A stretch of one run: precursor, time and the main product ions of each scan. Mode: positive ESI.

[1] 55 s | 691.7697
**large** 197.044; 204.086; 274.091
**medium** 121.028; 126.054; 138.055; 167.034; 179.035; 186.076; 201.123; 214.072; 215.055; 219.134; 232.083; 256.082; 275.093; 292.103; 300.116; 399.185; 435.208; 436.211; 495.182

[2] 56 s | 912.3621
**large** 274.092; 292.102
**medium** 167.034; 179.033; 186.076; 197.044; 204.086; 217.118; 256.081; 275.095; 603.299; 624.261; 642.270; 660.283; 661.287; 876.395; 877.395
**small** 138.053; 196.061; 198.051; 215.055; 232.080

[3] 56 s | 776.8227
**large** 167.034; 197.044; 274.091; 605.314
**medium** 121.028; 168.063; 179.032; 186.078; 196.062; 204.086; 229.117; 232.079; 256.081; 275.094; 292.103; 366.135; 399.187; 417.198; 495.190; 498.255; 516.268; 606.315

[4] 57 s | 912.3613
**large** 274.092; 292.102
**medium** 121.028; 167.035; 179.033; 186.077; 197.044; 204.087; 256.081; 275.095; 603.297; 624.261; 642.271; 660.285; 876.394; 877.397
**small** 196.061; 214.069; 215.055; 217.116; 276.099; 661.284

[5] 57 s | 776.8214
**large** 274.092
**medium** 121.028; 126.054; 167.033; 179.035; 186.076; 189.124; 196.060; 197.045; 201.123; 204.087; 214.071; 256.081; 275.099; 292.102; 399.187; 417.196; 480.244; 498.254; 516.267; 605.312; 606.312

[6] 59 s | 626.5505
**large** 197.045; 623.031; 624.031
**medium** 121.026; 122.059; 126.056; 138.053; 144.064; 151.038; 167.035; 179.035; 186.074; 196.059; 204.087; 214.072; 232.083; 274.091; 292.099; 541.006; 542.009; 559.019; 625.035

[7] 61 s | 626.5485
**large** 623.031; 624.035
**medium** 121.028; 138.054; 144.063; 167.034; 179.035; 186.077; 196.062; 204.090; 274.091; 292.099; 351.971; 413.977; 541.008; 542.003; 625.043
**small** 126.055; 168.067; 197.043; 394.957; 558.016

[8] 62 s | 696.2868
**large** 126.055; 197.044; 204.088; 274.092; 275.095; 292.101
**medium** 121.026; 144.064; 167.034; 168.063; 179.035; 186.076; 187.143; 196.061; 214.073; 215.057; 215.139; 219.131; 234.113; 256.081; 399.184; 444.240

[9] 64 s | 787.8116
**large** 274.091
**medium** 121.029; 138.054; 151.038; 167.035; 179.035; 196.056; 197.044; 204.088; 214.070; 232.082; 256.080; 270.144; 275.095; 292.102; 314.082; 399.185; 417.196; 498.250; 516.270; 605.316; 606.320

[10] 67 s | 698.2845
**large** 234.108; 274.093; 448.238
**medium** 85.025; 144.068; 151.041; 166.048; 168.062; 178.050; 179.034; 186.074; 187.144; 197.045; 204.086; 215.054; 216.098; 217.082; 256.082; 275.092; 292.101; 366.131; 449.205

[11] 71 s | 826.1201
**large** 188.071; 622.028
**medium** 205.097; 623.034
**small** 138.052; 144.083; 146.059; 189.075; 204.082; 274.084; 540.002; 624.026

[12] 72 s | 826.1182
**large** 188.070; 622.027
**medium** 189.074; 205.098; 623.033
**small** 126.059; 146.060; 159.089; 204.086; 274.092; 540.007; 621.944

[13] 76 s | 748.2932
**large** 167.035; 179.034; 186.074; 197.044; 204.086; 256.080; 274.091; 316.102
**medium** 121.028; 151.042; 173.130; 182.044; 201.124; 272.162; 275.097; 292.102; 300.118; 318.132; 334.111; 417.195; 506.244; 622.026

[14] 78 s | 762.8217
**large** 167.035; 197.044; 204.086; 274.093; 292.103; 577.315
**medium** 121.026; 126.054; 138.053; 179.032; 186.074; 189.091; 196.061; 210.072; 214.070; 232.081; 256.079; 275.091; 442.237; 460.239; 478.233; 578.323

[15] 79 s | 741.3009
**large** 274.092; 534.275
**medium** 126.054; 144.067; 167.034; 168.067; 179.034; 186.078; 189.085; 196.060; 197.047; 204.087; 214.072; 229.121; 238.072; 275.098; 292.104; 306.167; 316.151; 399.186; 498.260; 622.018

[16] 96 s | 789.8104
**large** 274.091; 344.181; 631.289
**medium** 121.028; 138.053; 167.033; 179.035; 185.096; 186.078; 197.044; 204.085; 214.071; 215.056; 227.102; 232.081; 256.080; 275.094; 292.101; 345.186; 431.212; 495.181; 632.295

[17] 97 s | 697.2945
**large** 274.091
**medium** 121.028; 126.057; 138.055; 167.034; 179.035; 182.044; 186.076; 196.059; 197.044; 203.103; 204.086; 214.071; 228.134; 247.111; 256.081; 275.093; 292.101; 316.133; 428.253; 449.204; 495.184

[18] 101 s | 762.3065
**large** 274.092; 316.102; 534.271
**medium** 138.054; 167.034; 179.033; 186.075; 189.087; 196.060; 197.043; 201.122; 204.086; 214.069; 229.118; 232.085; 238.072; 256.081; 292.102; 306.165; 334.111; 399.188; 535.279

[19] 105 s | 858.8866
**large** 274.092; 769.447
**medium** 121.027; 126.054; 167.033; 179.034; 186.076; 197.045; 204.087; 211.144; 215.054; 256.081; 275.095; 292.102; 656.362; 770.447
**small** 138.056; 168.064; 183.148; 214.070; 308.197; 366.136

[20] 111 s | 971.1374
**large** 622.029
**medium** 106.065; 160.042; 174.054; 192.048; 350.115; 623.030
**small** 333.089; 351.117

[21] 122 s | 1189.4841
**large** 462.267; 480.276; 498.287
**medium** 337.250; 463.270; 478.259; 481.280; 499.290; 516.296; 1013.576; 1031.586; 1111.545
**small** 160.043; 460.248; 464.268; 482.276; 496.273; 514.279; 517.302; 1014.578; 1029.574; 1032.588

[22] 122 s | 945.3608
**large** 160.043; 350.116
**medium** 191.081; 351.119; 462.266; 480.276
**small** 161.045; 162.038; 337.251; 463.269; 498.287

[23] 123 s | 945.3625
**large** 160.043; 350.115; 462.265
**medium** 161.046; 191.081; 337.250; 351.119; 463.270; 480.276; 498.288
**small** 162.039; 352.115; 481.279; 499.288; 516.298

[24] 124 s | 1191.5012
**large** 462.266; 480.276; 498.286
**medium** 337.252; 463.270; 464.265; 481.280; 499.293; 516.295; 1013.579; 1032.592
**small** 319.239; 338.254; 478.264; 482.277; 517.301; 1014.581; 1031.595; 1111.542; 1112.541

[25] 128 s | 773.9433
**large** 126.022; 462.265; 480.276
**medium** 319.241; 337.251; 355.262; 463.269; 478.261; 481.279; 482.277; 498.286
**small** 159.117; 161.133; 208.063; 338.254; 353.249; 356.265; 450.266; 460.250; 464.265; 496.270; 499.290

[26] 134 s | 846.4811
**large** 462.266
**medium** 319.239; 337.252; 463.269; 464.267; 480.275; 498.288
**small** 208.062; 227.143; 267.173; 331.190; 332.192; 338.254; 481.280; 482.281; 499.290

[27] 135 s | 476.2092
**large** 122.026; 162.022; 211.113; 249.162; 267.173
**medium** 107.087; 118.031; 130.049; 133.100; 161.042; 164.038; 187.111; 193.100; 195.115; 209.130; 225.074; 250.165; 268.175; 281.135; 283.149; 370.183; 416.187

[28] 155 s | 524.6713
**large** 106.065; 160.043; 333.090
**medium** 114.037; 161.046; 163.086; 165.089; 173.072; 191.082; 201.066; 208.109; 213.065; 217.064; 259.072; 287.085; 334.092
**small** 146.059; 162.040; 200.035; 241.061; 279.115; 336.130

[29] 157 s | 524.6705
**large** 106.064; 160.043; 201.066; 333.090
**medium** 114.036; 161.048; 163.086; 165.093; 173.069; 185.070; 191.081; 201.166; 208.107; 213.068; 217.064; 241.061; 251.119; 259.072; 260.077; 334.089
**small** 128.057; 200.037

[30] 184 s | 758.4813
**large** 344.279
**medium** 285.206; 345.281
**small** 85.029; 346.282

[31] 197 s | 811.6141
**large** 184.074; 494.323
**medium** 104.107; 476.316; 495.328
**small** 105.107; 157.070; 185.077; 186.075; 216.119; 311.261; 477.318; 482.317; 494.219; 496.328

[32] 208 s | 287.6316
**large** 184.074; 227.198
**medium** 104.107; 119.086; 121.084; 124.995; 130.029; 167.021; 172.953; 180.954; 181.024; 182.097; 183.104; 185.065; 190.963; 192.958; 198.966; 214.941; 216.978; 237.993; 240.100; 256.006

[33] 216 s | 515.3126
**large** 104.107; 459.248
**medium** 146.982; 313.274; 460.251; 478.328
**small** 86.096; 184.074; 216.978; 240.101; 314.275; 415.221

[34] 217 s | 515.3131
**large** 104.107; 459.248
**medium** 146.982; 313.273; 460.251; 478.327
**small** 184.073; 216.979; 314.277; 415.222

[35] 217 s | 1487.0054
**large** 496.340; 991.675
**medium** 104.107; 184.073; 497.344; 992.675
**small** 478.330; 498.344; 518.317; 599.438; 993.677; 1013.650

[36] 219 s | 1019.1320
**large** 184.073; 496.339
**medium** 104.107; 497.341; 518.317; 522.355
**small** 185.075; 459.249; 460.252; 461.247; 478.329; 519.322; 520.328; 521.329; 523.358; 524.365

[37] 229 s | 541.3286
**large** 104.107; 146.981; 485.263
**medium** 339.286; 486.267
**small** 86.093; 112.109; 164.991; 176.995; 184.076; 441.234

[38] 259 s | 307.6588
**large** 184.071; 196.930; 214.941; 232.949; 237.991; 256.003; 274.013
**medium** 91.055; 102.091; 104.108; 146.980; 164.984; 170.915; 188.924; 206.937; 226.942; 234.953; 236.998; 240.957; 252.953; 254.005; 275.016

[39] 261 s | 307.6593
**large** 214.940; 237.992; 256.001
**medium** 104.109; 105.110; 109.065; 155.021; 178.920; 184.070; 188.922; 196.928; 211.981; 212.943; 226.935; 232.952; 235.998; 254.002; 269.977; 270.960; 273.021; 274.009; 275.018

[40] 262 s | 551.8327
**large** 184.073
**medium** 104.106; 506.357; 522.257
**small** 86.098; 104.050; 106.107; 124.999; 137.092; 141.016; 181.031; 185.074; 214.941; 256.007; 294.024; 312.024; 341.299; 388.088; 507.370; 516.830; 524.366; 532.359

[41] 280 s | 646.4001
**large** 469.364
**medium** 199.021; 470.368; 471.372
**small** 165.092; 627.388; 646.400

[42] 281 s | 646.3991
**large** 469.364; 470.368
**medium** 199.022
**small** 165.090; 471.368; 627.386; 646.398

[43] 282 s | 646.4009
**large** 469.365; 470.366
**medium** 199.021; 646.399
**small** 165.091; 471.372

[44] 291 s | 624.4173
**large** 165.091; 622.029
**medium** 540.006
**small** 166.094; 393.971; 413.979; 455.987; 475.996; 477.991; 558.017

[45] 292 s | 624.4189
**large** 165.092; 622.029
**medium** 540.007
**small** 166.094; 331.953; 393.973; 413.977; 415.975; 455.987; 475.995; 477.988; 541.009; 558.016

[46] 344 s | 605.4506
**large** 325.209
**medium** 184.074; 223.207; 326.216; 513.330; 545.377
**small** 85.889; 117.070; 151.076; 176.060; 199.019; 203.145; 227.211; 289.006; 321.236; 327.257; 343.220; 345.294; 391.032; 499.276; 514.335; 555.346

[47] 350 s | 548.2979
**large** 119.085
**medium** 107.086; 133.064; 135.084; 209.048; 263.128; 461.255
**small** 92.058; 95.043; 113.062; 117.072; 120.086; 120.965; 151.081; 207.063; 243.101; 243.911; 262.112; 264.130; 278.244; 296.165; 395.170

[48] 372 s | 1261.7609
**large** 186.076; 204.087; 366.140
**medium** 367.142
**small** 126.055; 138.056; 144.066; 168.066; 205.090; 368.143; 572.522

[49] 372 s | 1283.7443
**large** 366.139; 1283.737
**medium** 186.077; 204.083; 367.144
**small** 144.065; 205.091; 278.039; 282.258; 388.109; 572.512; 627.445; 918.598

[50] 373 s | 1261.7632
**large** 186.076; 204.087; 366.139
**medium** 367.143
**small** 126.055; 138.055; 144.065; 168.064; 187.081; 205.090; 368.141; 554.515; 572.521

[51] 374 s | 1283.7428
**large** 1283.745
**medium** 138.057; 186.082; 187.083; 204.076; 366.139; 367.142
**small** 222.100; 368.148; 489.676

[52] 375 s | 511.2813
**large** 142.938
**medium** 160.951; 509.330
**small** 87.063; 97.103; 142.898; 143.939; 147.117; 149.131; 197.066; 239.241; 256.261; 274.979; 282.261; 337.132; 337.180; 415.255

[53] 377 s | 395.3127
**large** 395.312
**medium** 159.120; 197.144; 379.320
**small** 101.048; 172.095; 229.097; 232.130; 281.171; 284.111; 327.224; 328.237

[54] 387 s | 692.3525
**large** 184.074; 363.219
**medium** 185.076; 211.028; 227.024
**small** 121.101; 161.132; 166.109; 175.009; 184.038; 193.018; 212.031; 216.928; 218.151; 229.031; 231.015; 245.033; 247.012; 299.063; 315.152; 364.227; 495.223

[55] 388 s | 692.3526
**large** 184.074; 363.220
**medium** 86.095; 185.077; 193.016; 197.012; 218.152; 229.003; 247.006; 281.101; 364.219; 365.225
**small** 177.121; 184.025; 211.024; 219.157; 227.023; 245.028; 299.058; 311.284; 366.215; 611.604

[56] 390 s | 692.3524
**large** 184.073; 363.219
**medium** 185.076; 211.027; 213.009; 218.152; 227.023; 231.013; 247.011; 364.223; 365.217
**small** 117.091; 184.040; 186.082; 195.994; 226.937; 231.221; 233.171; 263.094; 281.104; 364.173; 425.161

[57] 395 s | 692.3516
**large** 184.073; 363.221
**medium** 91.056; 115.072; 125.003; 203.100; 211.027; 218.151; 227.020; 233.045; 281.111; 285.035; 293.144; 299.051; 311.300; 363.137; 364.222; 365.222; 368.041; 369.146; 455.300
**small** 247.959

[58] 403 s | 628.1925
**large** 223.064; 225.043; 285.008; 299.061; 331.102; 343.100; 355.069; 356.068
**medium** 224.065; 266.998; 281.051; 297.082; 300.064; 301.058; 303.019; 332.104; 341.016; 357.068; 359.027; 371.099; 373.081; 429.079

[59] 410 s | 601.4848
**large** 197.011; 213.006; 229.001; 232.995; 247.011; 601.482
**medium** 164.985; 179.000; 180.983; 194.998; 196.974; 198.990; 214.986; 217.002; 230.001; 231.017; 248.015; 249.003; 267.087; 281.104; 283.082; 317.090

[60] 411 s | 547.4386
**large** 209.049
**medium** 119.086; 193.056; 210.049; 211.050; 227.023; 293.143; 295.162; 461.327; 462.330
**small** 134.107; 153.092; 155.087; 194.057; 209.128; 227.100; 263.048; 277.148; 279.075; 294.132; 463.342; 547.437

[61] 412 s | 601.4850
**large** 197.012; 213.006; 229.001; 232.997; 247.012; 601.485
**medium** 179.001; 180.980; 182.998; 194.995; 198.992; 210.991; 214.984; 216.998; 230.000; 231.016; 233.998; 248.011; 248.999; 267.090; 281.108; 299.077

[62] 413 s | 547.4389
**large** 209.047
**medium** 193.053; 210.046; 211.045; 212.067; 227.020; 293.140; 545.370
**small** 107.065; 116.057; 119.084; 121.105; 135.055; 147.115; 153.164; 193.010; 217.035; 347.299; 411.316; 462.256; 545.426; 545.503

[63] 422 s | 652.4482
**large** 218.154; 435.300
**medium** 219.157; 436.303
**small** 178.125; 435.227; 437.306

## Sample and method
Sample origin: Mus musculus
Mass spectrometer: impact
Genotype: ApoE knockout
Material: feces
Study: ApoE-Knockout Mice Hypoxia Antibiotics
